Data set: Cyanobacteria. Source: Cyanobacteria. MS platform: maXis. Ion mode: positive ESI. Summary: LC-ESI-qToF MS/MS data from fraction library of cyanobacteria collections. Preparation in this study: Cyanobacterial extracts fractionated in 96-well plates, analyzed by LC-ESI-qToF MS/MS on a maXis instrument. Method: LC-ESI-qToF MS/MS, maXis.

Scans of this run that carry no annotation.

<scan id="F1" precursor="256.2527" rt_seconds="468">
<mz>47.0635 95.0878 105.0652 107.0820 118.9360 142.0258 152.0610 157.0835 178.9948 184.9789 189.1709 193.0968 193.1576 207.9427 216.1318 222.0762 242.0688 242.9427</mz>
<rel>78 83 65 68 69 72 83 69 63 63 69 63 65 62 83 71 100 71</rel>
</scan>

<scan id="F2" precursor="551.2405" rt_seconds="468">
<mz>161.1275 209.1555 259.1256 303.0163 313.2726 329.6562 439.7048 457.2191 460.2148 461.2312 461.2749 481.0104 499.3299 523.2702 533.2534 533.4107 548.4606 549.3138</mz>
<rel>45 49 41 51 41 43 44 43 46 71 54 46 50 57 100 48 42 46</rel>
</scan>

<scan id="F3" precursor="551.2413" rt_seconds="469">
<mz>449.2312 450.2349 451.2647 453.8419 460.2261 463.2089 473.2306 478.2693 494.2702 507.1997 507.2411 523.2656 524.2714 533.2466 534.2687 535.2646 548.4373 549.4188</mz>
<rel>26 59 26 26 24 88 30 26 37 31 28 40 40 100 43 26 23 24</rel>
</scan>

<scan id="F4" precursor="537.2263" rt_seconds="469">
<mz>149.0840 368.1103 393.2012 407.1827 409.2316 421.2059 435.1813 435.2250 436.2236 437.2307 449.1928 466.1985 481.2646 491.2406 508.2216 509.1741 509.2543 510.2581</mz>
<rel>13 15 13 20 26 16 16 24 28 25 25 18 16 15 24 13 100 31</rel>
</scan>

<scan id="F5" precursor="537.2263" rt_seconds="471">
<mz>409.2435 435.1739 435.2222 436.2294 437.1506 437.2253 438.2367 449.1953 450.1986 451.2135 461.2238 463.2159 481.2666 509.2549 509.3049 510.2601 519.2337 520.1638</mz>
<rel>19 16 20 14 13 32 13 17 19 22 15 18 43 100 14 53 14 13</rel>
</scan>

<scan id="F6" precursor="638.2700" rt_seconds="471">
<mz>313.2720 465.2252 487.2054 488.2894 501.2374 503.2406 515.2192 532.2661 533.2921 544.2723 545.2772 560.2715 561.2719 619.2662 620.2849 621.2896 622.2961 636.2779</mz>
<rel>15 21 10 8 19 13 8 7 10 17 8 14 16 8 100 49 17 8</rel>
</scan>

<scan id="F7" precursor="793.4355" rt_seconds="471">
<mz>91.9128 107.0841 157.0462 229.1456 265.1607 285.2489 349.2486 351.1777 469.2741 470.2971 631.4439 637.3788 656.4304 666.8732 708.4299 725.4814 749.4540 778.5244</mz>
<rel>52 39 39 42 48 45 40 43 100 67 39 43 54 54 41 41 39 39</rel>
</scan>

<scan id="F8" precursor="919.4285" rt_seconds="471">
<mz>275.0740 282.9839 299.2590 306.0030 313.2705 381.1961 423.0893 494.3972 496.2466 516.2089 565.9929 593.4413 655.7270 677.9855 767.3655 855.5128 885.5225 916.5424</mz>
<rel>51 47 48 45 58 100 44 51 47 44 45 44 46 48 69 48 51 44</rel>
</scan>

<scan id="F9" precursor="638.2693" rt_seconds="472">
<mz>285.2411 473.2242 479.3723 485.2417 487.2507 488.2412 488.2879 501.2267 532.2676 533.2618 544.2804 545.2690 561.2698 618.2726 620.2875 621.2867 622.2930 635.3322</mz>
<rel>7 7 10 9 11 9 7 9 8 9 11 9 14 8 100 32 12 8</rel>
</scan>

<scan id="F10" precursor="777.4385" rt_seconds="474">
<mz>54.9623 133.9841 158.0452 164.1170 201.1686 307.1525 312.2623 348.2336 469.2758 507.2094 549.2658 573.8503 600.4286 611.4697 617.4490 662.1989 763.5098 775.4670</mz>
<rel>62 57 54 64 58 64 58 55 100 55 87 56 57 55 57 55 62 56</rel>
</scan>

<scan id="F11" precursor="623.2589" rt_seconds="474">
<mz>123.0843 367.2672 429.1771 445.2260 459.2082 461.2319 503.2336 515.2436 533.2579 535.2906 544.2278 546.3237 561.2476 562.2550 563.2527 564.2650 573.2489 579.2788</mz>
<rel>13 12 14 10 11 11 15 13 19 11 16 11 100 25 30 23 16 12</rel>
</scan>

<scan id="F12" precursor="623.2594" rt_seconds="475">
<mz>164.1080 364.1541 374.2271 487.2296 515.2449 517.2606 533.2453 534.2699 561.2488 562.2540 563.2556 564.2607 573.2458 579.2797 605.2731 619.4451 620.4499 621.3909</mz>
<rel>7 6 12 8 6 18 8 11 100 57 14 8 8 7 7 8 7 7</rel>
</scan>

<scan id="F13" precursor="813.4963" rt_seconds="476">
<mz>226.9547 273.1794 306.1806 346.2442 374.2359 433.3145 469.2741 476.2780 615.4368 636.3092 641.3866 654.3805 668.4150 717.3994 767.0947 777.4765 792.3284 811.4815</mz>
<rel>35 23 25 37 33 24 55 22 24 24 27 24 30 27 24 32 45 100</rel>
</scan>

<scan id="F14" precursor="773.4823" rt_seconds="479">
<mz>159.0879 167.1085 183.1161 187.1507 224.1393 226.9483 285.2410 350.2498 386.2090 439.3473 469.2792 502.8406 575.4731 576.4236 611.4695 612.4728 755.4924 773.4736</mz>
<rel>41 44 40 85 48 93 100 42 51 57 75 45 41 44 45 67 50 62</rel>
</scan>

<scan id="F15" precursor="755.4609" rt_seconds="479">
<mz>217.1597 273.1904 285.2413 286.2496 291.1951 348.2151 365.2268 424.8961 557.4209 573.4179 575.4291 576.4353 577.4427 593.4435 594.4406 752.4767 753.4736 755.4622</mz>
<rel>7 8 41 8 33 6 18 6 11 7 100 33 12 33 12 7 10 10</rel>
</scan>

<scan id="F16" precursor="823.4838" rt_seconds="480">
<mz>151.1738 313.1035 349.2000 358.1559 379.2565 392.1919 469.2795 475.3449 491.4145 497.3058 498.2941 508.4114 601.4312 636.8509 647.4361 787.3666 821.5001 821.6848</mz>
<rel>50 50 78 54 48 40 54 41 41 100 61 60 44 41 49 41 50 41</rel>
</scan>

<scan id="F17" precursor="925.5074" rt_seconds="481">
<mz>76.9314 226.9530 237.1461 255.0985 412.2746 555.3524 566.3714 583.2452 584.2408 631.3272 697.3471 763.4922 767.3515 795.4820 891.4457 922.0110 922.4962 923.0115</mz>
<rel>15 13 15 13 13 13 15 19 17 44 18 19 15 18 15 100 14 22</rel>
</scan>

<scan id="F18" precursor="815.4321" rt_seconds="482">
<mz>333.2023 373.1822 374.2329 375.2368 469.2816 551.2791 552.2927 560.4446 641.3987 762.4969 779.4908 780.4940 781.4832 782.4973 811.4879 812.4915 812.5240 813.5287</mz>
<rel>56 15 28 17 33 28 15 15 20 13 100 51 15 16 25 22 34 53</rel>
</scan>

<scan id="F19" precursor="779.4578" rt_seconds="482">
<mz>285.2433 307.1390 331.1862 333.2047 361.1795 385.1108 389.2538 469.2758 470.2789 479.3406 551.2823 559.4436 560.4437 597.4119 605.4725 707.4665 735.4106 777.4725</mz>
<rel>43 16 25 34 16 17 17 100 25 16 22 19 21 26 22 17 25 99</rel>
</scan>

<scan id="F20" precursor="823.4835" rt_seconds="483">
<mz>212.2090 243.0949 256.1933 269.1781 270.2141 285.2433 349.1985 379.2481 436.2401 469.2786 470.2795 497.3097 498.3169 597.3148 666.5087 695.4263 820.4825 821.5029</mz>
<rel>25 27 25 25 25 39 37 47 28 46 41 53 28 51 25 30 29 100</rel>
</scan>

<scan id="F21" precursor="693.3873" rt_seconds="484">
<mz>129.9584 279.2121 282.8954 285.2412 314.2740 398.2177 422.9116 465.2098 467.3752 469.2752 470.2834 471.2780 510.4692 563.8693 630.5444 630.6443 691.3041 691.4550</mz>
<rel>15 17 16 30 14 15 14 37 18 100 37 18 16 15 15 18 17 23</rel>
</scan>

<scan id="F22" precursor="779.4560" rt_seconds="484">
<mz>145.1258 146.1008 166.1349 285.2372 303.2556 333.2017 334.2079 348.2490 469.2772 470.2814 551.2841 559.4387 595.4075 617.4284 696.7513 775.4435 776.4634 777.4767</mz>
<rel>25 25 24 54 40 61 36 25 100 84 68 29 30 25 24 59 28 71</rel>
</scan>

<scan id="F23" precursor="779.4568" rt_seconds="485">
<mz>123.1196 135.0782 163.1140 185.1330 229.2056 273.1861 285.2410 302.0952 308.2067 333.2040 469.2751 548.2277 551.2786 552.2891 606.4905 775.4625 776.4548 777.4678</mz>
<rel>44 43 35 39 38 39 53 46 36 43 100 36 42 45 38 90 46 91</rel>
</scan>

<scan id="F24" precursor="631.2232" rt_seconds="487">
<mz>230.1585 273.1723 285.2595 313.2711 336.2656 346.2308 373.1832 388.1975 430.9127 462.2493 508.7475 511.2418 537.2207 581.2043 582.2120 611.4095 612.4081 629.4232</mz>
<rel>28 29 27 100 27 31 65 28 28 34 29 31 34 34 28 56 32 45</rel>
</scan>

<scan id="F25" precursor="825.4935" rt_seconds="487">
<mz>138.1041 173.0618 273.1828 313.2674 327.1240 334.9012 350.1895 469.2760 497.3043 499.3104 569.2919 644.4462 653.2260 669.1946 821.4922 822.5052 823.5167 823.6418</mz>
<rel>8 8 12 17 8 8 8 15 14 10 8 8 13 8 18 23 100 15</rel>
</scan>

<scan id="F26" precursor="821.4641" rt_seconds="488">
<mz>165.0516 220.9360 251.0810 314.2825 402.9694 420.2409 483.3004 493.2872 497.3047 498.3104 565.2678 567.2930 618.5186 659.4366 817.4651 818.4454 818.5002 819.4821</mz>
<rel>32 56 32 35 34 40 46 38 100 34 54 54 40 39 44 44 34 68</rel>
</scan>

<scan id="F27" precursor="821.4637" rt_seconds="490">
<mz>117.0575 133.1013 159.1156 275.2104 286.1988 334.2105 469.2680 483.3358 497.3076 498.3181 551.5002 555.7848 597.3275 641.4420 747.9033 806.5268 817.4648 818.4593</mz>
<rel>23 23 24 23 26 41 57 26 100 24 24 26 35 46 24 24 32 30</rel>
</scan>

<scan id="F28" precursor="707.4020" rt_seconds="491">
<mz>203.0503 203.1410 219.0911 261.1487 262.1490 308.1233 314.2774 319.1010 336.2544 378.3685 425.0729 469.2767 469.3154 470.2748 479.2244 520.7267 529.3818 592.8751</mz>
<rel>35 31 36 94 32 34 34 33 33 30 37 100 59 59 84 36 30 36</rel>
</scan>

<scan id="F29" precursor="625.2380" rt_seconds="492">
<mz>313.2707 373.1856 451.2113 452.2145 465.2294 466.2328 467.3694 493.2580 494.2642 503.2453 521.2532 522.2637 538.2561 539.2585 548.2432 565.2462 566.2477 623.2502</mz>
<rel>19 21 20 17 28 38 30 24 28 24 28 28 39 23 16 27 21 100</rel>
</scan>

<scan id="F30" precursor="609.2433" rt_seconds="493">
<mz>290.1749 475.2095 476.2248 487.2068 503.2450 517.2193 518.2219 531.2352 532.2419 547.2374 548.2370 550.2559 551.2581 559.2327 576.3040 591.2576 595.3053 607.2532</mz>
<rel>17 40 20 18 20 18 41 26 28 36 33 25 40 24 19 24 18 100</rel>
</scan>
